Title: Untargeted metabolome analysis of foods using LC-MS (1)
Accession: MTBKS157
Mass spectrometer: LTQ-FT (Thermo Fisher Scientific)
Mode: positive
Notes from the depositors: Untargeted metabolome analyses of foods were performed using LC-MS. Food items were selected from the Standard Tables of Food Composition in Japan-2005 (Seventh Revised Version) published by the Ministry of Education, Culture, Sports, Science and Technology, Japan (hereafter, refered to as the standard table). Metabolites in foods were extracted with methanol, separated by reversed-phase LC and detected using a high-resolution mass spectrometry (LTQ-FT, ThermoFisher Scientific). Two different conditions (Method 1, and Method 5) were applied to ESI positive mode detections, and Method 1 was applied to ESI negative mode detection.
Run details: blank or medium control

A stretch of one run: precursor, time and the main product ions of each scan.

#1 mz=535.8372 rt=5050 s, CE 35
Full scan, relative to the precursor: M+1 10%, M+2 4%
MZ: [225.0026,237.1495,264.9050,269.2873,320.9424,322.2253,323.7681,333.8327,347.2598,370.6539,377.8930,477.5089,490.2570,491.5239,497.4835,499.4687,504.6158,517.4282,518.5340]
y: [16,13,18,12,9,17,13,9,26,25,47,8,70,18,14,11,6,54,100]

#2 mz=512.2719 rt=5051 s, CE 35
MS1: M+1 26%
MZ: [279.2454,298.1501,466.3114,484.2555,495.3709]
y: [21,44,26,100,23]

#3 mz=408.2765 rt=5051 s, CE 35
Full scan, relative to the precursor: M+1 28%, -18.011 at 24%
MZ: [121.8332,133.1160,163.0076,172.9574,212.9231,217.1984,219.1992,229.2429,249.0443,257.2227,268.9674,272.9885,274.9583,280.3094,282.3477,301.0989,318.8789,323.3115,341.2985,351.9524,358.9660,363.3638,372.3755,373.4252,390.0920,390.9106,391.7761,399.0912]
y: [5,9,9,6,5,5,13,7,11,5,7,4,4,7,7,4,29,17,100,6,15,9,9,12,89,41,4,10]

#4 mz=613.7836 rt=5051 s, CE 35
MZ: [201.1143,313.2355,317.2628,337.3420,359.2432,379.1754,401.8415,420.0968,455.3667,471.3126,475.0544,483.1531,567.2310,596.1289,596.9401]
y: [11,23,36,22,15,20,13,32,11,6,17,9,9,100,14]

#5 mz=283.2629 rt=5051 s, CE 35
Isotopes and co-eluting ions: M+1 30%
MZ: [95.0255,100.9236,108.9477,114.8921,137.1570,154.9936,160.9335,163.1132,164.9292,172.9897,209.2661,213.1994,225.0870,239.1622,241.0841,262.8209,265.2856,268.9464]
y: [5,7,3,5,8,8,5,3,3,3,3,3,8,5,8,6,100,6]

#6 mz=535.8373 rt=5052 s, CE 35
MZ: [249.9121,277.3408,346.3219,395.8096,517.3812,518.0223,519.8343]
y: [46,100,41,17,74,22,28]

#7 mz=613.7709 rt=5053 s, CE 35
MZ: [397.2548,431.6718,508.2513,532.6190,555.4552,572.4932,595.2203,596.1702]
y: [22,33,52,32,100,75,92,40]

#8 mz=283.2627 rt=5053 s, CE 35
MZ: [101.0165,109.1187,121.0888,124.9896,129.0667,136.8322,139.0659,149.0565,159.1192,205.1332,211.0938,225.1544,239.2847,247.2125,265.2129]
y: [6,3,15,9,5,4,6,14,7,3,9,20,4,49,100]

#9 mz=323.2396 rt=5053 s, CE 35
MZ: [94.9513,111.0008,114.9196,135.0688,143.1678,153.0692,157.0346,161.0309,173.1462,180.0094,183.0183,195.1261,199.2266,209.1908,210.9973,213.1113,223.0584,235.0674,239.2668,241.0770,247.2655,253.2304,261.0698,262.8253,268.3315,287.1622,288.2017,305.1906]
y: [18,9,11,10,5,18,11,14,11,6,18,7,6,7,8,19,6,8,19,12,8,8,7,7,14,13,7,100]

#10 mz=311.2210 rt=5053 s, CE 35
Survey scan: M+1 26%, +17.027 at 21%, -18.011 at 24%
MZ: [277.3422,279.0144,295.1805]
y: [8,4,100]

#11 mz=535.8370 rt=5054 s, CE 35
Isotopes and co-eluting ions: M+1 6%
MZ: [317.3029,324.8276,409.2895,413.3524,430.3713,449.0439,453.2059,489.3167,490.9493,499.5566,507.9733,513.0468,514.8755,517.6649]
y: [18,53,5,36,30,25,34,19,43,18,38,5,36,100]

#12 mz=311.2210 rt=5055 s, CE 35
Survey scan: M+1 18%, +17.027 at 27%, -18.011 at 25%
MZ: [180.8539,195.1451,253.0999,275.2358,293.1395]
y: [3,4,5,15,100]

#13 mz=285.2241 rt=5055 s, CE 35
MZ: [95.0014,128.9947,142.9219,151.0654,157.0107,171.0301,185.1051,207.2001,225.2401,239.1342,244.1039,249.0541,267.1989]
y: [3,7,9,4,3,10,4,3,6,4,8,8,100]

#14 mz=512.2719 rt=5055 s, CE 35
MZ: [247.1907,294.2742,337.2656,339.3596,353.3389,370.2642,372.3295,430.9893,435.3821,441.4671,445.7495,454.2358,463.2715,468.7964,470.9574,494.8159,495.4461]
y: [100,88,39,33,45,30,34,39,61,81,16,30,88,36,29,89,16]

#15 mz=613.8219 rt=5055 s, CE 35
MZ: [179.1698,358.0225,368.9265,370.1384,374.3674,395.2665,397.1796,411.3358,425.4286,443.5035,462.4850,463.2972,516.2081,550.1924,551.2436,553.1863,567.3805,568.1020,572.5480,575.0107,575.9456,580.3749,582.0832,587.5189,595.1865,596.3725,598.7421,604.3217]
y: [6,10,18,11,21,11,8,18,30,21,7,22,26,30,10,9,22,20,22,9,14,6,9,21,16,100,18,51]

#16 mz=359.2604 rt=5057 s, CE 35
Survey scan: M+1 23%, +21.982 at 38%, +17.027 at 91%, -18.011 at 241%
MZ: [247.0828,265.3253,323.2338,341.2553]
y: [8,9,5,100]

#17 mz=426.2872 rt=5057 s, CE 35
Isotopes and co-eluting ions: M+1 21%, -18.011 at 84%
MZ: [171.8859,187.2300,245.1313,285.8354,290.0938,297.9662,306.0110,314.1541,328.4092,334.3254,339.3212,341.0565,361.2571,368.0397,377.1761,380.3166,381.4496,390.1280,408.2798,409.4105]
y: [4,3,3,6,5,7,9,16,6,4,9,5,12,5,12,9,3,4,100,19]

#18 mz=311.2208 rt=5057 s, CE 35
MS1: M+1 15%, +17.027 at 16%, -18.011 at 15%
MZ: [183.0982,195.1552,211.1472,253.0580,275.1469,293.1644]
y: [3,4,5,6,13,100]

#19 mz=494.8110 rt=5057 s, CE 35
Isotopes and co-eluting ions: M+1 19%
MZ: [453.8829,477.2925]
y: [100,4]

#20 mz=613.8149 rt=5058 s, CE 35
MZ: [238.2591,271.2818,322.0984,336.2448,343.0906,352.2545,361.0383,367.1695,370.0035,393.2838,397.1234,401.0704,525.9767,546.0777,554.3483,568.9222,569.8405,572.5975,577.4077,578.2847,582.7194,586.1701,590.6723,595.5489,596.4020,597.4105,604.0814,605.2535]
y: [19,10,17,9,4,9,6,18,8,6,12,8,5,6,7,10,9,14,19,7,17,16,25,100,72,20,7,16]

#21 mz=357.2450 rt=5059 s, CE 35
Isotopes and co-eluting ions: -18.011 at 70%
MZ: [251.2592,323.2681,341.3468]
y: [21,5,100]

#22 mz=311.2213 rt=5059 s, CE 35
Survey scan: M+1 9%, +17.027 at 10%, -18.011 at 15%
MZ: [180.9587,183.0967,197.0799,211.1230,225.1637,251.1731,253.3120,275.3063,293.2127]
y: [4,3,4,3,5,6,4,12,100]

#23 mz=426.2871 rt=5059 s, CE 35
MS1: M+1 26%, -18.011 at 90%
MZ: [169.0438,189.0191,196.9220,221.1960,245.1644,299.1628,320.3007,340.1098,341.2347,344.0812,354.4240,357.4353,368.3656,380.4635,385.1259,389.9778,408.3533,411.1447]
y: [11,10,14,6,16,9,42,12,6,6,24,32,9,4,63,12,100,39]

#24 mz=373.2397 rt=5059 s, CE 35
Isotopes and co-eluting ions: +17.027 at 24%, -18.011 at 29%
MZ: [119.0263,135.1366,145.1893,151.1381,160.9062,172.9846,184.9593,201.1114,207.0260,243.2512,245.0472,247.1704,279.3018,281.2955,297.3115,313.1810,324.0552,331.7903,337.3430,338.3065,355.0829,356.4006,364.0854]
y: [3,8,9,5,13,12,5,4,4,5,12,5,13,21,7,5,9,4,5,7,100,7,7]

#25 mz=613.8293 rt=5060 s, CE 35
MZ: [306.1664,321.0471,328.2791,341.3552,343.1612,356.6630,397.2128,408.3325,415.4201,431.3210,434.6970,455.1971,459.2163,473.3132,488.1715,498.7448,505.6917,516.8880,521.4788,553.7090,567.1575,568.2303,577.8295,584.8766,594.6744,595.6132,596.6392,604.6506]
y: [18,18,7,12,6,60,34,31,83,17,9,18,10,24,8,15,37,29,36,24,38,19,57,15,37,93,100,40]

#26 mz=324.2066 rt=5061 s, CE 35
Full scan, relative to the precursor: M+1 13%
MZ: [212.1067,268.1944]
y: [3,100]

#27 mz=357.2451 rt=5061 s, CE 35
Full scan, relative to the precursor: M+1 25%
MZ: [251.2265,265.2162,323.1920,340.6502,341.3831]
y: [25,10,8,18,100]

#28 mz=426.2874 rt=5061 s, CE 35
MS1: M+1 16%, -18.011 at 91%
MZ: [165.0070,230.0832,237.1902,298.1929,322.0059,339.3806,341.1131,357.2197,364.0577,364.9227,366.8388,374.8054,382.4524,385.8950,402.3829,408.2722,411.2298]
y: [3,7,11,26,11,5,6,7,4,9,12,11,9,4,12,100,16]

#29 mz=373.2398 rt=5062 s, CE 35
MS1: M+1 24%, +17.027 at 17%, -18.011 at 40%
MZ: [135.1433,169.1231,172.9756,197.1038,198.7896,265.2245,268.7463,279.2335,281.2845,286.3590,326.9209,337.3745,343.3086,355.2856,356.1924,357.3233]
y: [4,3,7,6,6,8,4,25,39,4,9,14,4,100,11,11]

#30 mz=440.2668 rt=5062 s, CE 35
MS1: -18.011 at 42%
MZ: [139.1257,141.1462,146.9484,163.2126,168.9999,199.1968,213.2480,228.8808,286.9899,339.3991,346.2276,359.9853,363.2722,365.7324,373.2750,381.2856,386.6924,396.0874,405.4402,420.1621,421.2533,422.2179,423.3898]
y: [5,20,8,4,6,13,38,4,6,8,8,21,5,32,6,15,26,7,5,17,6,100,45]

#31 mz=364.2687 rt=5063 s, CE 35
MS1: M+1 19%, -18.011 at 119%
MZ: [108.9815,112.8985,152.8396,190.2179,193.0039,211.0680,217.1732,218.9200,223.2568,224.0233,229.1156,277.3182,279.1970,292.9013,297.0929,302.1635,304.9312,317.0111,319.0473,319.7993,323.0110,327.9096,329.3525,334.2645,336.0748,346.1970,347.1732,355.8678]
y: [16,13,14,8,7,31,7,13,8,11,10,34,12,24,11,19,13,28,11,34,13,12,32,19,7,100,83,18]

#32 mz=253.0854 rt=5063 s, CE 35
MZ: [104.9084,110.9999,129.1145,133.1362,134.8589,137.1567,151.0434,151.9463,154.0712,155.0237,162.2131,169.2155,183.2128,193.0168,195.1344,197.1217,199.1331,211.1594,212.0686,217.0397,225.2078,236.1003,238.1860,239.2755,241.7712]
y: [9,3,10,4,4,17,100,7,4,9,6,10,6,23,24,46,9,11,9,57,20,6,20,3,9]

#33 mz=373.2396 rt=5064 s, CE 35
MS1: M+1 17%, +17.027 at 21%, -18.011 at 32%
MZ: [172.9760,215.2201,233.1681,243.1109,279.1362,281.3329,290.9105,309.1409,327.3725,337.3890,339.2873,355.2352,364.7888]
y: [13,4,4,5,18,20,3,4,4,9,6,100,9]

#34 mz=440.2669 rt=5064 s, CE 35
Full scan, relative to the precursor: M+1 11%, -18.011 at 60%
MZ: [165.1814,213.1021,215.1143,216.8244,235.2342,245.1053,263.1892,277.0999,287.7881,295.3441,310.2707,312.0272,312.8281,314.3279,325.8932,353.0266,357.4320,358.9021,376.3767,386.2338,391.7418,397.2225,406.1643,407.4427,409.1384,421.7299,422.4716,423.3053]
y: [30,36,70,42,25,30,91,16,26,21,57,37,24,51,12,41,16,57,62,46,100,21,38,55,55,29,96,21]

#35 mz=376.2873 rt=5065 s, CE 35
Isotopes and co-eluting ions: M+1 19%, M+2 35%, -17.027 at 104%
MZ: [162.1397,195.0037,241.0261,271.0836,291.2061,303.2840,304.2319,308.8739,318.2645,327.0658,331.0229,341.1405,344.8196,352.9496,358.1054,359.0054]
y: [8,6,4,6,3,6,5,4,3,28,6,100,3,4,20,21]

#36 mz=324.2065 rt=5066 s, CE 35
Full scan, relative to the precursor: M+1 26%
MZ: [268.1658]
y: [100]

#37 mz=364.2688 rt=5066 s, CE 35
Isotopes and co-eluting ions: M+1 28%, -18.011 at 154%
MZ: [113.1259,141.0686,145.0754,149.1887,160.9873,171.9142,181.0749,211.0945,278.0228,301.3057,318.9093,321.8727,326.0630,333.1969,346.1252]
y: [5,11,7,7,6,5,12,13,5,5,19,9,6,6,100]

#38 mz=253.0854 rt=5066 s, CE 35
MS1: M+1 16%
MZ: [95.0995,104.9196,114.9591,119.1420,123.1433,125.1655,129.0355,133.1176,139.0740,141.0681,150.9941,169.0007,175.0621,177.1999,179.1754,181.0087,185.1935,193.1137,195.1442,197.1811,207.1233,211.0725,213.1602,217.2296,225.2222,234.2552,235.2514,238.0881]
y: [5,7,4,9,15,8,6,6,8,5,68,5,16,6,6,6,4,5,7,23,11,11,4,41,28,5,100,10]

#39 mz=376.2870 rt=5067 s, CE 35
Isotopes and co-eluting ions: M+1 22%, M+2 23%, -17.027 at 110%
MZ: [137.0767,205.0880,228.2773,233.2341,318.2545,327.0930,341.1594,342.3296,357.9694,358.9820]
y: [4,4,6,4,7,4,100,13,8,61]

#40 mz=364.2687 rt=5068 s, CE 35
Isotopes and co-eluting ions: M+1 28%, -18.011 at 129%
MZ: [112.9672,134.9016,139.0844,143.1822,147.1021,155.1219,160.9794,177.0341,196.9266,204.9785,217.0525,245.0857,292.1997,295.1981,297.3381,299.3368,305.9415,309.0435,315.1498,319.9739,323.3806,329.0344,333.3256,335.8562,346.2708,347.1578,347.8868]
y: [8,7,6,4,19,10,6,7,3,4,5,4,6,19,11,14,3,6,17,6,10,13,7,9,100,19,12]

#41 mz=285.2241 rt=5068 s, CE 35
MZ: [157.0893,168.9616,170.9975,207.0724,244.0194,249.2657,267.2218]
y: [4,3,9,7,3,6,100]

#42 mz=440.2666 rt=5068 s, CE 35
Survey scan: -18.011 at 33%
MZ: [174.9029,253.0518,256.1084,263.2425,283.3367,339.2297,353.3507,391.2768,393.4496,394.3932,405.2578,422.2668,423.2009,425.4731]
y: [22,20,42,28,38,18,13,36,77,78,51,100,58,38]

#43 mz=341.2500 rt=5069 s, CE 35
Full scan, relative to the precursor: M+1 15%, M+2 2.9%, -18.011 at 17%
MZ: [123.1412,245.2051,247.2404,323.3494]
y: [3,4,3,100]

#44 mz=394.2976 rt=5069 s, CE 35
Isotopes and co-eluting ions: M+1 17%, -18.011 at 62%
MZ: [122.9329,144.8848,165.9937,198.1997,211.0197,223.1678,252.1083,257.9576,265.2769,271.0363,296.8630,307.1156,311.1878,315.3930,324.1814,336.2661,345.1196,353.1334,358.8788,363.0515,368.2336,376.2211,377.3029,385.2925,390.2990]
y: [6,5,5,6,8,6,11,22,9,16,6,17,6,12,18,6,16,4,6,4,3,30,100,11,3]

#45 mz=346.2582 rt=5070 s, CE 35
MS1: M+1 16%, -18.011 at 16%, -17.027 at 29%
MZ: [149.1477,150.9455,155.0638,171.1527,177.1239,181.0976,189.0067,207.2234,211.2110,226.9153,229.1624,235.2277,239.0974,240.9899,249.1569,250.1264,252.9980,261.1692,279.2538,293.2083,295.3116,300.2723,311.1862,328.3843,329.2963,334.7826,337.7579,338.3812]
y: [11,10,14,8,18,17,21,26,14,17,11,54,13,12,13,16,55,14,39,46,14,20,50,100,83,12,9,31]

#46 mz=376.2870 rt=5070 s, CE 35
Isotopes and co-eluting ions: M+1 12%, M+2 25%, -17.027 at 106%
MZ: [97.1343,149.1952,160.8001,190.9591,197.0585,249.2755,262.1195,265.9929,269.0125,326.8352,330.2994,334.2014,341.3402,343.7263,358.1286,359.0418]
y: [11,4,5,5,6,4,8,4,18,27,4,6,96,12,47,100]

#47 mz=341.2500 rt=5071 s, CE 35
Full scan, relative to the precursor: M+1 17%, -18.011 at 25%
MZ: [231.0622,247.2700,299.3149,323.3844]
y: [5,7,3,100]

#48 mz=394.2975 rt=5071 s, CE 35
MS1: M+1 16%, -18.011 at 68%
MZ: [148.0825,151.0631,183.2006,201.1881,215.0708,218.8385,268.0630,270.9965,280.1465,312.0734,330.3197,341.3306,353.3586,356.0927,358.3574,359.0718,363.0379,371.2032,376.1283,377.3594]
y: [30,10,13,10,28,6,16,33,5,17,11,100,10,42,16,10,32,35,44,5]

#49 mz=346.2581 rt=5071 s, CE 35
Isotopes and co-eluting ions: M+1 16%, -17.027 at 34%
MZ: [99.0860,134.9939,149.1804,153.1012,157.0104,168.8918,190.9809,203.0567,209.0433,211.1192,212.9565,225.2227,227.0272,229.2703,233.1791,237.2825,240.7357,243.1997,248.1113,258.0482,275.1339,279.2719,293.1483,297.2964,311.0278,325.9117,328.1072,328.9910]
y: [5,9,13,12,7,10,12,7,26,4,9,12,21,4,4,5,4,9,4,5,41,32,43,12,11,20,100,15]

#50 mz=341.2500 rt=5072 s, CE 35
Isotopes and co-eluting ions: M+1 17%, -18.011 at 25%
MZ: [175.0815,294.0927,301.0393,307.3134,325.3627]
y: [6,5,5,6,100]

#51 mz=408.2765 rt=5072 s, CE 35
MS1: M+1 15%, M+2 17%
MZ: [118.9973,223.1565,245.2198,271.0544,283.3373,298.9728,313.3841,319.0268,323.3506,324.2682,332.7713,341.3682,343.2979,350.3991,355.3466,359.1575,362.7719,373.2963,390.2109,391.2829,393.2779,394.6607]
y: [10,12,10,26,11,3,19,62,54,5,11,87,12,3,64,12,5,11,100,42,18,10]
